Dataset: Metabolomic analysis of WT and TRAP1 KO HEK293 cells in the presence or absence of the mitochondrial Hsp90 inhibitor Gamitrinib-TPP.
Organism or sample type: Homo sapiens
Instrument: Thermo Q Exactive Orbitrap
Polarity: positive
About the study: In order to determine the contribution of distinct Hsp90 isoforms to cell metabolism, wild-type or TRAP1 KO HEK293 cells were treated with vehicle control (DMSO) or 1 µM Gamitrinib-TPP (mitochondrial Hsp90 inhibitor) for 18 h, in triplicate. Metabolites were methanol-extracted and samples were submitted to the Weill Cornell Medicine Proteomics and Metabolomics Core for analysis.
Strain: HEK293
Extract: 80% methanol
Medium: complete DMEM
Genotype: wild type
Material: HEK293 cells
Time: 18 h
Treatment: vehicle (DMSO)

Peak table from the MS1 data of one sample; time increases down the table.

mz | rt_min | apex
248.091 | 13.69 | 1.7e4
173.165 | 13.69 | 1.7e4
137.071 | 13.73 | 4.9e4
237.196 | 13.73 | 3.9e4
137.059 | 13.73 | 2.9e4
146.092 | 13.73 | 1.8e4
257.149 | 13.73 | 1.8e4
164.057 | 13.75 | 2.9e4
426.991 | 13.77 | 1.1e5
745.085 | 13.77 | 3.4e4
195.977 | 13.77 | 3.2e4
589.953 | 13.77 | 3.2e4
169.097 | 13.77 | 1.7e4
448.973 | 13.79 | 3.2e4
744.082 | 13.84 | 1.2e5
186.113 | 13.84 | 2.1e4
177.051 | 13.86 | 1.1e5
199.033 | 13.86 | 7.9e4
134.045 | 13.86 | 6.5e4
478.835 | 13.90 | 3.3e4
500.818 | 13.90 | 2.7e4
420.851 | 13.90 | 2.6e4
221.014 | 13.90 | 2.4e4
396.832 | 13.90 | 1.6e4
504.831 | 13.90 | 1.6e4
338.902 | 13.92 | 2.3e4
202.071 | 13.92 | 1.7e4
240.925 | 13.95 | 1.3e5
380.858 | 13.95 | 1.0e5
440.824 | 13.95 | 2.7e4
263.087 | 13.95 | 2.5e4
246.110 | 13.95 | 2.3e4
418.842 | 13.95 | 2.1e4
256.899 | 13.95 | 2.0e4
586.780 | 13.95 | 1.8e4
462.849 | 13.95 | 1.7e4
402.840 | 13.95 | 1.7e4
176.038 | 13.97 | 1.8e5
564.798 | 13.97 | 2.7e4
415.955 | 13.97 | 1.7e4
